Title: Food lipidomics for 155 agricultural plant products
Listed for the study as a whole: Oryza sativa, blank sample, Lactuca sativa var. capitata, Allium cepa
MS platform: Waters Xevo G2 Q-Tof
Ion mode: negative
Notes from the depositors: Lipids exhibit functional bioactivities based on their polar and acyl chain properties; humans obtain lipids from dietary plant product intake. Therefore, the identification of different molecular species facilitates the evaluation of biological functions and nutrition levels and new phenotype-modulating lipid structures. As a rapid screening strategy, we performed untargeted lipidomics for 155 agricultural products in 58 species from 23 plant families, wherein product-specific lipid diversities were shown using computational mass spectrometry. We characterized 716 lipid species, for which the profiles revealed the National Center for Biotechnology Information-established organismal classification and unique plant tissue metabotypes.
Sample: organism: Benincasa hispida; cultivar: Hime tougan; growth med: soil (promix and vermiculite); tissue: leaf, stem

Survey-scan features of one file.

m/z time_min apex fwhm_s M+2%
123.051 11.64 2.0e2 2 -
937.521 11.64 2.4e2 4 -
125.035 11.64 2.1e2 2 -
299.200 11.64 4.5e2 1 -
219.842 11.65 4.9e2 5 -
697.480 11.65 3.4e2 4 -
231.932 11.65 2.6e2 2 -
320.717 11.66 4.1e2 3 -
142.884 11.66 3.6e2 3 -
756.447 11.66 3.2e2 2 -
187.939 11.66 3.2e2 2 -
938.539 11.66 2.8e2 1 -
951.517 11.66 2.3e2 2 -
159.974 11.66 2.1e2 2 -
694.452 11.67 2.9e2 6 -
162.895 11.67 2.1e2 2 -
696.472 11.67 2.2e2 2 -
106.042 11.68 5.0e2 1 -
693.453 11.69 6.8e2 11 -
695.464 11.69 4.6e2 5 -
123.055 11.69 2.5e2 2 -
257.818 11.69 2.1e2 3 -
112.995 11.69 2.0e2 2 -
195.810 11.69 4.8e2 4 -
122.037 11.69 2.2e2 3 -
199.805 11.70 2.8e2 4 -
672.476 11.70 4.9e2 1 -
756.446 11.70 2.9e2 2 -
127.045 11.70 2.8e2 1 -
937.538 11.70 2.7e2 2 -
320.724 11.71 4.4e2 3 -
136.050 11.71 3.0e2 2 -
159.976 11.71 2.0e2 2 -
699.500 11.71 2.1e2 2 -
150.067 11.71 1.9e2 2 -
219.846 11.72 3.7e2 5 -
670.445 11.72 2.9e2 2 -
243.901 11.72 2.9e2 2 -
377.275 11.72 3.6e2 2 -
134.038 11.72 2.4e2 3 -
299.200 11.73 6.9e2 2 -
691.436 11.73 4.0e2 4 -
754.437 11.73 1.9e2 2 -
197.807 11.74 5.3e2 2 -
257.821 11.74 3.3e2 2 -
142.882 11.75 3.8e2 3 -
951.519 11.75 2.3e2 1 -
199.804 11.76 3.4e2 2 -
159.892 11.76 2.0e2 4 -
197.805 11.76 6.9e2 2 -
324.714 11.77 2.1e2 2 -
692.437 11.77 2.2e2 3 -
695.466 11.78 6.1e2 2 -
937.527 11.79 5.5e2 2 -
938.530 11.79 5.4e2 2 -
697.479 11.79 2.6e2 3 -
231.932 11.79 2.0e2 2 -
937.539 11.79 4.2e2 3 -
146.967 11.79 3.4e2 2 -
139.006 11.80 2.0e2 4 -
146.964 11.80 4.9e2 1 -
322.711 11.80 3.9e2 3 -
195.813 11.80 3.4e2 1 -
136.051 11.80 3.3e2 3 -
106.038 11.80 2.6e2 2 -
671.455 11.81 6.2e2 2 -
691.433 11.81 3.5e2 4 -
199.806 11.81 2.5e2 2 -
754.431 11.81 2.1e2 6 -
159.975 11.82 3.0e2 3 -
137.037 11.83 3.7e2 2 -
732.439 11.83 2.3e2 3 -
144.876 11.83 2.2e2 3 -
216.881 11.83 1.9e2 1 -
121.040 11.83 4.1e2 1 -
144.883 11.84 4.5e2 3 -
257.824 11.84 2.2e2 3 -
159.971 11.84 2.4e2 2 -
695.465 11.84 4.7e2 3 -
670.446 11.84 4.0e2 3 -
697.487 11.85 3.5e2 5 -
299.203 11.85 5.8e2 5 -
136.049 11.85 3.8e2 2 -
937.532 11.85 2.9e2 2 -
697.472 11.85 2.4e2 2 -
320.718 11.86 4.2e2 7 -
243.901 11.86 3.2e2 2 -
952.524 11.86 2.1e2 4 -
243.955 11.86 2.1e2 2 -
938.550 11.86 3.0e2 2 -
123.058 11.86 5.3e2 2 -
142.883 11.86 2.0e2 2 -
324.712 11.87 2.7e2 3 -
672.466 11.88 3.5e2 4 -
219.844 11.88 2.4e2 4 -
299.868 11.88 2.9e2 2 -
180.859 11.88 2.7e2 2 -
146.964 11.89 6.1e2 2 -
148.053 11.89 4.7e2 1 -
137.010 11.89 2.8e2 2 -
146.967 11.90 4.1e2 2 -
142.881 11.90 3.4e2 3 -
756.446 11.90 2.0e2 2 -
101.935 11.91 3.7e2 2 -
142.886 11.91 2.4e2 3 -
693.451 11.92 5.8e2 9 -
937.539 11.92 2.2e2 1 -
134.039 11.92 2.0e2 3 -
299.198 11.92 6.6e2 4 -
195.814 11.92 4.6e2 2 -
255.822 11.92 2.8e2 4 -
322.717 11.93 3.5e2 4 -
696.484 11.93 3.0e2 2 -
694.462 11.93 2.2e2 3 -
219.847 11.93 3.3e2 1 -
148.053 11.94 1.9e2 2 -
672.467 11.94 2.8e2 3 -
938.550 11.96 3.2e2 4 -
195.811 11.96 5.2e2 4 -
692.436 11.96 3.1e2 2 -
697.476 11.96 3.0e2 8 -
670.456 11.96 2.8e2 3 -
139.005 11.97 2.6e2 2 -
754.426 11.97 2.3e2 2 -
123.055 11.97 1.9e2 3 -
693.456 11.98 5.4e2 5 -
199.805 11.98 3.0e2 7 -
320.714 11.98 2.8e2 4 -
124.050 11.98 2.1e2 3 -
756.440 11.98 3.4e2 3 -
219.848 11.99 3.8e2 2 -
195.808 11.99 3.7e2 4 -
694.459 11.99 2.2e2 4 -
299.202 12.00 5.8e2 4 -
150.069 12.00 3.0e2 1 -
695.463 12.01 6.5e2 6 -
119.022 12.01 3.7e2 2 -
691.437 12.01 3.3e2 3 -
197.808 12.01 4.0e2 1 -
136.050 12.01 2.7e2 2 -
953.524 12.01 2.3e2 3 -
146.878 12.01 2.3e2 1 -
694.446 12.01 2.2e2 2 -
318.718 12.01 2.0e2 5 -
187.944 12.02 3.3e2 3 -
243.896 12.02 2.9e2 2 -
820.558 12.02 4.5e2 2 -
670.458 12.02 4.2e2 2 -
144.879 12.02 3.7e2 7 -
952.513 12.02 2.8e2 2 -
673.474 12.02 2.3e2 2 -
693.445 12.03 7.5e2 3 -
127.054 12.03 3.1e2 2 -
243.950 12.03 2.5e2 3 -
938.546 12.03 3.8e2 2 -
142.880 12.03 5.9e2 2 -
137.032 12.03 2.7e2 2 -
245.894 12.03 2.0e2 2 -
197.808 12.04 5.4e2 4 -
255.822 12.04 2.4e2 2 -
121.040 12.04 2.1e2 2 -
324.713 12.04 2.1e2 2 -
136.052 12.05 2.3e2 7 -
344.191 12.05 2.0e2 2 -
322.714 12.05 3.8e2 1 -
754.429 12.06 3.0e2 3 -
485.281 12.06 1.9e2 4 -
101.932 12.06 2.5e2 2 -
199.802 12.06 4.0e2 3 -
670.446 12.06 4.0e2 2 -
299.198 12.06 3.8e2 3 -
672.471 12.06 3.8e2 2 -
732.461 12.07 1.9e2 1 -
938.555 12.07 3.5e2 2 -
757.468 12.07 2.9e2 1 -
146.964 12.08 4.4e2 11 -
123.055 12.08 2.2e2 4 -
697.485 12.09 3.0e2 4 -
134.032 12.09 3.8e2 2 -
162.838 12.09 3.3e2 3 -
694.463 12.10 2.0e2 3 -
695.469 12.10 6.2e2 1 -
299.202 12.11 6.7e2 3 -
221.843 12.11 3.6e2 3 -
696.463 12.11 3.1e2 3 -
937.542 12.11 3.6e2 3 -
201.959 12.11 2.2e2 2 -
938.561 12.11 2.8e2 2 -
243.897 12.11 2.7e2 3 -
110.034 12.11 2.2e2 2 -
754.421 12.11 2.1e2 3 -
195.805 12.12 7.0e2 2 -
219.842 12.12 3.1e2 4 -
733.449 12.12 2.3e2 1 -
231.932 12.12 2.0e2 3 -
670.454 12.12 3.5e2 3 -
122.034 12.12 2.9e2 2 -
257.821 12.12 2.2e2 2 -
106.038 12.13 3.5e2 4 -
182.861 12.13 2.4e2 1 -
